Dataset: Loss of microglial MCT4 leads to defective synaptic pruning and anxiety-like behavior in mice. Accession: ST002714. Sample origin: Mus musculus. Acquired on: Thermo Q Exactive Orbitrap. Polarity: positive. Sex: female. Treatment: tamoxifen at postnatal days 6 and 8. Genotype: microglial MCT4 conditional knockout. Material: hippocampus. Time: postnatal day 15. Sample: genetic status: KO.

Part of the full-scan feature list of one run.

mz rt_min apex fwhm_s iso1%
329.918 0.05 3.0e4 3 -
141.954 0.06 3.6e4 4 -
109.065 0.06 3.3e4 16 -
72.009 0.06 3.3e4 4 -
235.960 0.06 3.2e4 8 -
197.117 0.06 2.9e4 3 -
225.996 0.06 2.6e4 3 -
112.520 0.07 4.6e4 9 -
98.517 0.07 3.8e4 4 -
117.935 0.07 3.7e4 7 -
67.510 0.07 2.6e4 3 -
89.002 0.08 2.5e4 2 -
133.975 0.08 7.9e4 2 -
88.953 0.08 3.0e4 5 -
172.953 0.08 2.6e4 4 -
173.079 0.08 2.5e4 3 -
111.023 0.09 5.2e4 3 -
225.132 0.09 3.3e4 9 -
125.003 0.09 3.1e4 6 -
307.083 0.11 3.4e4 5 -
168.010 0.11 3.1e4 5 -
113.960 0.11 1.4e5 8 -
110.017 0.11 1.4e5 6 -
132.987 0.11 4.3e4 3 -
131.970 0.11 4.2e4 5 -
401.874 0.11 3.9e4 5 -
327.881 0.11 3.8e4 9 -
123.965 0.11 3.8e4 3 -
85.029 0.11 3.7e4 10 -
130.050 0.11 3.6e4 4 -
275.938 0.11 3.4e4 3 -
111.081 0.11 3.3e4 14 -
143.963 0.11 3.3e4 5 -
125.982 0.11 3.2e4 3 -
200.991 0.11 3.2e4 2 -
150.128 0.11 3.0e4 2 -
195.122 0.11 3.0e4 4 -
112.956 0.11 2.8e4 4 -
181.015 0.11 2.5e4 3 -
142.992 0.11 2.5e4 2 -
133.975 0.12 6.7e4 4 -
122.964 0.13 2.7e4 2 -
106.992 0.13 3.2e4 16 -
131.979 0.14 3.9e4 2 -
141.051 0.14 3.7e4 10 -
190.979 0.14 3.6e4 5 -
214.918 0.14 3.5e4 5 -
288.891 0.14 3.3e4 7 -
97.534 0.14 2.9e4 4 -
144.066 0.14 2.9e4 5 -
154.942 0.14 2.7e4 2 -
110.016 0.15 1.5e5 7 -
154.984 0.15 1.4e5 9 -
111.023 0.15 5.9e4 3 -
104.107 0.15 5.6e4 3 -
130.492 0.15 4.2e4 8 -
167.006 0.15 3.6e4 6 -
125.038 0.15 3.3e4 6 -
122.097 0.15 3.3e4 7 -
150.014 0.15 2.7e4 4 -
141.979 0.15 2.6e4 3 -
78.500 0.16 2.7e4 3 -
131.979 0.16 4.0e4 4 -
107.951 0.16 3.5e4 4 -
72.009 0.16 3.2e4 5 -
305.245 0.16 2.9e4 2 -
98.961 0.17 3.6e4 3 -
123.965 0.17 3.4e4 5 -
86.007 0.17 3.2e4 1 -
165.091 0.17 2.8e4 3 -
83.063 0.17 8.2e4 7 -
105.520 0.17 4.7e4 14 -
141.965 0.17 4.4e4 4 -
88.525 0.17 3.9e4 5 -
167.020 0.17 2.7e4 4 -
168.010 0.20 3.4e4 10 -
224.996 0.20 3.0e4 2 -
213.185 0.20 3.4e4 5 -
227.164 0.20 2.6e4 3 -
88.953 0.21 2.4e4 4 -
112.520 0.21 4.0e4 3 -
97.534 0.22 2.8e4 1 -
111.023 0.23 7.1e4 11 -
100.513 0.23 4.2e4 12 -
211.132 0.23 3.6e4 15 -
93.024 0.23 3.3e4 2 -
89.002 0.23 2.8e4 8 -
110.016 0.24 1.5e5 7 -
102.030 0.24 9.8e4 6 -
133.975 0.24 7.8e4 5 -
94.547 0.24 3.8e4 12 -
167.006 0.24 3.0e4 2 -
87.055 0.24 2.6e4 3 -
288.891 0.24 2.6e4 3 -
133.979 0.24 2.5e4 3 -
113.960 0.24 1.4e5 6 -
154.984 0.24 1.3e5 5 -
141.953 0.24 5.4e4 4 -
131.969 0.24 3.8e4 4 -
161.973 0.24 3.3e4 5 -
125.003 0.24 2.9e4 3 -
165.091 0.24 2.7e4 2 -
182.977 0.25 9.8e4 4 -
112.520 0.25 4.6e4 9 -
199.076 0.25 4.0e4 17 -
181.015 0.25 3.2e4 11 -
316.915 0.25 2.8e4 2 -
68.993 0.25 2.8e5 5 -
329.918 0.25 5.3e4 9 -
350.892 0.25 3.9e4 5 -
181.029 0.25 3.7e4 22 -
122.097 0.25 3.4e4 17 -
339.860 0.25 3.3e4 4 -
235.960 0.25 3.1e4 5 -
372.882 0.25 3.1e4 2 -
140.991 0.25 2.9e4 3 -
126.028 0.25 2.8e4 4 -
133.927 0.25 2.8e4 10 -
275.960 0.25 2.5e4 2 -
118.050 0.25 2.4e4 3 -
119.037 0.26 5.3e4 5 -
188.458 0.26 3.8e4 9 -
272.919 0.26 3.7e4 8 -
129.959 0.26 3.3e4 10 -
153.128 0.26 2.8e4 10 -
227.164 0.26 2.7e4 4 -
94.521 0.27 3.8e4 5 -
299.913 0.27 3.5e4 16 -
113.960 0.28 1.3e5 10 -
190.979 0.28 3.8e4 4 -
200.991 0.28 3.4e4 4 -
141.051 0.28 3.3e4 5 -
123.965 0.28 3.2e4 4 -
159.102 0.28 2.9e4 6 -
249.970 0.28 2.8e4 3 -
182.977 0.28 1.0e5 5 -
133.975 0.28 7.1e4 2 -
240.032 0.28 3.6e4 3 -
124.087 0.28 3.3e4 7 -
98.071 0.29 3.1e4 3 -
183.985 0.30 9.9e4 10 -
174.999 0.30 5.3e4 16 -
111.055 0.30 4.4e4 13 -
155.001 0.30 4.1e4 18 -
130.492 0.30 3.8e4 6 -
169.009 0.30 3.7e4 7 -
208.944 0.30 3.2e4 14 -
356.909 0.30 3.1e4 2 -
247.965 0.30 2.5e4 3 -
68.993 0.30 2.8e5 5 -
157.029 0.30 3.8e4 3 -
140.002 0.30 3.5e4 7 -
227.128 0.30 3.4e4 3 -
152.071 0.30 2.5e4 3 -
145.990 0.31 3.3e4 3 -
253.909 0.31 3.1e4 3 -
303.058 0.31 3.0e4 8 -
245.945 0.31 2.9e4 2 -
225.996 0.31 2.7e4 3 -
100.112 0.31 2.6e4 4 -
133.975 0.32 7.6e4 2 -
131.980 0.32 4.2e4 5 -
327.881 0.32 3.9e4 15 -
125.038 0.32 3.7e4 10 -
401.874 0.32 3.5e4 15 -
197.117 0.32 3.4e4 4 -
234.170 0.32 4.0e4 7 -
136.076 0.32 3.5e4 16 -
275.938 0.32 2.9e4 3 -
300.920 0.32 2.9e4 6 -
269.247 0.32 2.7e4 5 -
106.029 0.33 4.7e4 10 -
72.009 0.33 3.6e4 3 -
139.999 0.33 3.3e4 4 -
98.071 0.33 2.7e4 6 -
154.984 0.34 1.5e5 14 -
133.975 0.34 6.6e4 4 -
350.892 0.34 3.8e4 3 -
167.006 0.34 3.5e4 5 -
444.807 0.34 3.4e4 4 -
318.886 0.34 3.4e4 5 -
214.918 0.34 3.3e4 11 -
140.982 0.34 2.9e4 5 -
124.051 0.34 2.9e4 3 -
110.016 0.34 1.6e5 6 -
131.082 0.34 3.6e4 12 -
183.138 0.34 3.2e4 3 -
138.991 0.35 3.8e4 21 -
112.510 0.35 3.6e4 9 -
195.100 0.35 3.3e4 6 -
199.001 0.35 3.3e4 3 -
236.957 0.35 3.1e4 3 -
110.009 0.35 3.0e4 4 -
211.169 0.35 2.9e4 18 -
110.016 0.36 1.4e5 7 -
434.852 0.36 4.1e4 12 -
307.083 0.36 3.8e4 4 -
339.860 0.36 3.4e4 8 -
94.521 0.36 3.2e4 5 -
273.955 0.36 3.1e4 8 -
113.036 0.36 4.9e4 8 -
157.029 0.36 3.6e4 3 -
143.963 0.36 3.3e4 4 -
126.028 0.36 3.0e4 4 -
132.987 0.36 2.7e4 2 -
359.818 0.36 2.5e4 2 -
141.953 0.37 5.3e4 21 -
105.520 0.37 4.0e4 5 -
200.991 0.37 3.3e4 3 -
188.458 0.37 3.2e4 3 -
356.909 0.37 3.1e4 4 -
135.946 0.37 2.9e4 8 -
111.023 0.37 6.9e4 9 -
173.078 0.37 3.7e4 9 -
88.525 0.38 3.8e4 3 -
249.970 0.38 3.1e4 6 -
142.087 0.38 2.5e4 2 -
133.975 0.38 6.8e4 3 -
141.965 0.38 4.2e4 7 -
131.980 0.38 4.0e4 3 -
111.081 0.38 3.3e4 10 -
100.039 0.39 3.6e4 11 -
190.988 0.39 2.8e4 4 -
136.022 0.39 2.4e4 1 -
77.001 0.40 3.3e4 4 -
153.128 0.40 2.9e4 5 -
83.086 0.40 2.8e4 2 -
106.029 0.40 4.3e4 4 -
196.040 0.40 3.1e4 3 -
119.026 0.41 3.5e4 5 -
129.959 0.41 3.4e4 4 -
135.117 0.41 2.6e4 3 -
70.065 0.41 2.4e4 3 -
68.993 0.42 2.7e5 6 -
269.247 0.42 2.9e4 4 -
100.033 0.42 2.0e5 13 -
275.938 0.42 4.5e4 6 -
288.891 0.42 3.7e4 12 -
140.002 0.42 3.7e4 2 -
199.169 0.42 3.5e4 12 -
123.965 0.42 3.4e4 5 -
195.122 0.42 3.4e4 2 -
124.087 0.42 3.1e4 2 -
88.953 0.42 2.8e4 5 -
187.133 0.42 2.7e4 3 -
119.086 0.42 2.4e4 3 -
133.975 0.43 9.2e4 7 -
195.138 0.43 4.6e4 19 -
141.965 0.43 4.4e4 5 -
227.128 0.43 3.7e4 11 -
350.892 0.43 3.4e4 3 -
140.982 0.43 3.2e4 7 -
85.028 0.43 3.0e4 3 -
129.066 0.43 2.9e4 6 -
125.082 0.43 2.9e4 2 -
168.010 0.43 2.8e4 8 -
169.998 0.44 4.7e4 3 -
131.979 0.44 4.3e4 3 -
109.065 0.44 3.5e4 4 -
145.990 0.44 2.6e4 4 -
226.016 0.44 4.0e4 11 -
104.107 0.45 8.5e4 2 -
78.500 0.45 3.2e4 6 -
113.096 0.45 2.5e4 5 -
112.520 0.45 6.1e4 3 -
93.016 0.45 5.1e4 3 -
119.037 0.45 4.9e4 4 -
372.882 0.45 4.0e4 4 -
107.951 0.45 3.8e4 16 -
246.862 0.45 3.1e4 8 -
401.874 0.45 2.9e4 2 -
154.985 0.46 1.1e5 2 -
316.915 0.46 4.3e4 3 -
272.920 0.46 3.9e4 6 -
318.887 0.46 3.3e4 4 -
141.051 0.46 3.2e4 7 -
181.015 0.46 2.9e4 3 -
103.956 0.46 2.8e4 4 -
326.874 0.46 2.7e4 3 -
235.960 0.46 2.6e4 3 -
154.984 0.46 1.6e5 4 -
110.016 0.46 1.6e5 8 -
157.123 0.46 3.7e4 17 -
117.935 0.48 3.5e4 7 -
69.070 0.49 2.3e4 4 -
129.091 0.49 3.8e4 6 -
125.038 0.49 3.6e4 8 -
185.154 0.49 3.4e4 4 -
98.961 0.49 2.8e4 6 -
307.083 0.49 2.8e4 3 -
98.071 0.50 3.5e4 3 -
250.147 0.50 2.9e4 5 -
141.964 0.51 5.1e4 2 -
113.036 0.51 4.1e4 5 -
125.961 0.51 3.9e4 16 -
138.055 0.51 3.3e4 4 -
200.991 0.51 3.2e4 4 -
275.960 0.51 3.2e4 3 -
199.133 0.51 3.8e4 26 -
133.979 0.51 2.8e4 2 -
100.529 0.51 2.7e4 3 -
141.953 0.52 5.5e4 9 -
112.510 0.52 4.7e4 3 -
123.965 0.52 2.7e4 4 -
132.066 0.53 3.9e4 7 -
197.154 0.53 3.8e4 12 -
339.860 0.53 3.8e4 5 -
159.102 0.53 3.5e4 7 -
187.964 0.54 5.8e4 3 -
93.016 0.54 4.1e4 4 -
183.138 0.54 4.1e4 9 -
275.938 0.54 3.0e4 2 -
77.001 0.54 5.0e4 7 -
272.919 0.54 4.1e4 2 -
240.032 0.54 3.5e4 5 -
106.029 0.54 2.8e4 3 -
82.022 0.55 2.1e5 35 -
182.977 0.55 1.4e5 19 -
130.492 0.55 3.9e4 4 -
401.874 0.55 3.8e4 4 -
434.852 0.55 3.7e4 4 -
140.991 0.55 2.9e4 3 -
154.985 0.55 1.6e5 5 -
355.876 0.55 1.1e5 4 -
85.089 0.55 8.7e4 2 -
285.893 0.55 8.7e4 3 -
299.913 0.55 4.1e4 14 -
127.972 0.55 3.9e4 3 -
133.927 0.55 3.9e4 7 -
140.962 0.56 1.7e5 5 -
93.602 0.56 1.1e5 2 -
265.145 0.56 6.4e4 2 -
141.953 0.56 6.3e4 2 -
286.855 0.56 4.8e4 5 -
150.996 0.56 4.3e4 3 -
288.891 0.56 4.2e4 5 -
68.993 0.56 3.3e5 6 -
73.586 0.56 2.7e5 2 -
210.085 0.56 2.7e5 2 -
65.073 0.56 2.7e5 2 -
111.541 0.56 2.0e5 12 -
305.900 0.56 1.8e5 4 -
160.181 0.56 1.2e5 2 -
158.973 0.56 1.1e5 5 -
130.978 0.56 8.8e4 5 -
305.148 0.56 6.8e4 1 -
382.837 0.56 6.6e4 3 -
246.862 0.56 6.0e4 4 -
141.965 0.56 5.9e4 3 -
323.888 0.56 4.7e4 12 -
264.873 0.56 4.4e4 5 -
213.185 0.56 4.2e4 20 -
186.930 0.56 3.8e4 3 -
157.029 0.56 3.2e4 3 -
208.087 0.57 5.3e5 2 -
112.112 0.57 3.7e5 2 -
147.163 0.57 9.3e4 2 -
444.807 0.57 4.8e4 5 -
329.918 0.57 4.7e4 5 -
224.996 0.57 3.9e4 2 -
359.819 0.57 3.4e4 2 -
182.979 0.58 8.3e4 3 -
186.981 0.59 2.9e5 5 -
144.957 0.59 2.1e5 3 -
92.042 0.59 1.8e5 2 -
118.968 0.59 1.2e5 5 -
126.595 0.59 1.1e5 2 -
115.557 0.59 1.0e5 2 -
136.953 0.59 5.2e4 4 -
103.050 0.59 6.7e5 2 -
114.558 0.59 6.2e5 2 -
84.038 0.59 6.1e5 2 -
165.067 0.59 5.9e5 2 -
165.051 0.59 5.4e5 2 -
239.967 0.59 5.1e5 2 -
207.986 0.59 4.9e5 2 -
86.993 0.59 4.1e5 2 -
139.528 0.59 3.8e5 2 -
157.046 0.59 3.5e5 2 -
272.942 0.59 3.5e5 2 -
156.014 0.59 3.4e5 2 -
244.947 0.59 3.4e5 2 -
225.987 0.59 3.2e5 1 -
179.991 0.59 3.2e5 2 -
142.035 0.59 3.0e5 2 -
180.062 0.59 3.0e5 2 -
309.974 0.59 2.8e5 1 -
280.993 0.59 2.8e5 2 -
149.598 0.59 2.8e5 2 -
341.925 0.59 2.5e5 1 -
68.982 0.59 2.5e5 2 -
257.977 0.59 2.5e5 2 -
71.530 0.59 2.5e5 2 -
96.535 0.59 2.5e5 2 -
146.497 0.59 2.3e5 2 -
155.502 0.59 2.3e5 2 -
139.035 0.59 2.2e5 2 -
90.507 0.59 2.2e5 4 -
232.923 0.59 2.1e5 2 -
291.976 0.59 2.0e5 2 -
